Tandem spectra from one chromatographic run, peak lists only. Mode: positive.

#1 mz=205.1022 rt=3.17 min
- 195.117 (100),
- 98.978 (92),
- 146.063 (50),
- 132.961 (43),
- 116.989 (41),
- 70.067 (33),
- 188.075 (29),
- 191.976 (22),
- 150.972 (20),
- 194.133 (15),
- 163.022 (14),
- 136.079 (14),
- 196.121 (11),
- 177.011 (10),
- 144.084 (10),
- 86.099 (10),
- 118.068 (9),
- 136.065 (8)

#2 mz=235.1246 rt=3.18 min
- 195.117 (100),
- 70.067 (20),
- 194.133 (15),
- 196.121 (10),
- 136.079 (10),
- 132.961 (8),
- 191.976 (7),
- 98.978 (5),
- 86.099 (5),
- 188.075 (5),
- 110.074 (5),
- 136.065 (5),
- 146.063 (4),
- 84.083 (3),
- 150.972 (3),
- 167.122 (3),
- 149.027 (3),
- 116.989 (2)

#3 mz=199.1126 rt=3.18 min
- 98.978 (100),
- 120.084 (87),
- 195.117 (83),
- 132.961 (43),
- 146.063 (42),
- 116.989 (33),
- 70.067 (31),
- 188.075 (27),
- 191.976 (20),
- 150.972 (17),
- 163.022 (14),
- 194.133 (13),
- 136.079 (11),
- 86.099 (9),
- 144.084 (9),
- 196.120 (9),
- 136.065 (7),
- 159.000 (7)

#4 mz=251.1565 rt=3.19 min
- 195.117 (100),
- 70.067 (15),
- 194.133 (13),
- 196.121 (11),
- 136.079 (7),
- 237.140 (6),
- 167.122 (4),
- 136.065 (4),
- 110.074 (4),
- 86.099 (3),
- 191.976 (3),
- 84.083 (3),
- 251.156 (3),
- 132.961 (3),
- 98.063 (2),
- 107.052 (2)

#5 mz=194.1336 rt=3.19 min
- 98.978 (100),
- 120.083 (66),
- 132.961 (36),
- 116.989 (36),
- 146.063 (32),
- 188.074 (23),
- 70.067 (22),
- 191.975 (16),
- 150.972 (14),
- 163.021 (13),
- 194.133 (9),
- 159.000 (8),
- 121.087 (8),
- 136.078 (8),
- 177.011 (8),
- 169.101 (6),
- 144.084 (6),
- 86.099 (6)

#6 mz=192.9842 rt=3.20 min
- 98.978 (100),
- 120.083 (71),
- 132.961 (32),
- 116.989 (31),
- 146.063 (29),
- 188.074 (22),
- 70.067 (20),
- 163.021 (13),
- 150.972 (12),
- 159.000 (9),
- 177.011 (7),
- 136.078 (7),
- 144.084 (6),
- 86.099 (6),
- 169.101 (5),
- 121.087 (5),
- 146.977 (5),
- 136.065 (5)

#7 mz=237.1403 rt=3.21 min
- 195.117 (100),
- 70.067 (17),
- 194.133 (14),
- 196.121 (10),
- 136.079 (7),
- 237.140 (6),
- 132.961 (6),
- 191.976 (5),
- 86.099 (4),
- 136.065 (4),
- 98.978 (3),
- 167.122 (3),
- 110.074 (3),
- 84.083 (3),
- 188.075 (3),
- 146.063 (3),
- 150.972 (3),
- 149.027 (2)

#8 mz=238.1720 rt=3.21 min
- 195.117 (100),
- 70.067 (17),
- 194.133 (14),
- 196.121 (10),
- 136.079 (8),
- 132.961 (6),
- 191.976 (5),
- 86.099 (5),
- 136.065 (4),
- 188.075 (4),
- 146.063 (4),
- 167.122 (4),
- 110.074 (4),
- 98.978 (3),
- 84.083 (3),
- 150.972 (3),
- 149.027 (2),
- 98.063 (2)

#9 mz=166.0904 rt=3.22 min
- 98.978 (100),
- 116.989 (31),
- 120.084 (29),
- 132.961 (21),
- 146.063 (14),
- 159.000 (10),
- 70.067 (10),
- 163.022 (8),
- 150.972 (7),
- 149.027 (5),
- 160.079 (4),
- 161.033 (4),
- 135.000 (3),
- 119.022 (3),
- 146.977 (3),
- 144.084 (3),
- 86.099 (3),
- 136.079 (3)

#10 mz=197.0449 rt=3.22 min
- 195.117 (100),
- 98.978 (97),
- 120.084 (41),
- 132.961 (37),
- 146.063 (36),
- 116.989 (35),
- 70.067 (28),
- 188.075 (23),
- 191.976 (17),
- 194.133 (16),
- 150.972 (15),
- 163.022 (13),
- 136.079 (10),
- 177.011 (8),
- 159.000 (8),
- 86.099 (8),
- 144.084 (7),
- 169.101 (7)

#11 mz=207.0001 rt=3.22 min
- 195.117 (100),
- 98.978 (58),
- 146.063 (27),
- 132.961 (25),
- 70.067 (21),
- 116.989 (21),
- 188.075 (15),
- 194.133 (15),
- 191.976 (12),
- 196.120 (11),
- 150.972 (10),
- 163.022 (9),
- 136.079 (9),
- 86.099 (6),
- 144.084 (6),
- 177.011 (5),
- 118.068 (5),
- 136.065 (5)

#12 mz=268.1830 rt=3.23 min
- 195.117 (100),
- 254.166 (91),
- 194.133 (12),
- 70.067 (12),
- 196.121 (11),
- 255.170 (10),
- 167.122 (6),
- 136.079 (5),
- 237.140 (5),
- 261.129 (5),
- 110.074 (3),
- 98.063 (3),
- 136.065 (3),
- 125.074 (3),
- 84.083 (2)

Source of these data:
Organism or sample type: Buttiauxella noackiae
Acquired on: Q Exactive
Preparation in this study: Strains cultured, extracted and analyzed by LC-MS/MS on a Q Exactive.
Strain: NSW 11
Title: Tiny Earth JGI strains Batch 1
Tags: Tiny Earth, JGI, Antibiotic Discovery
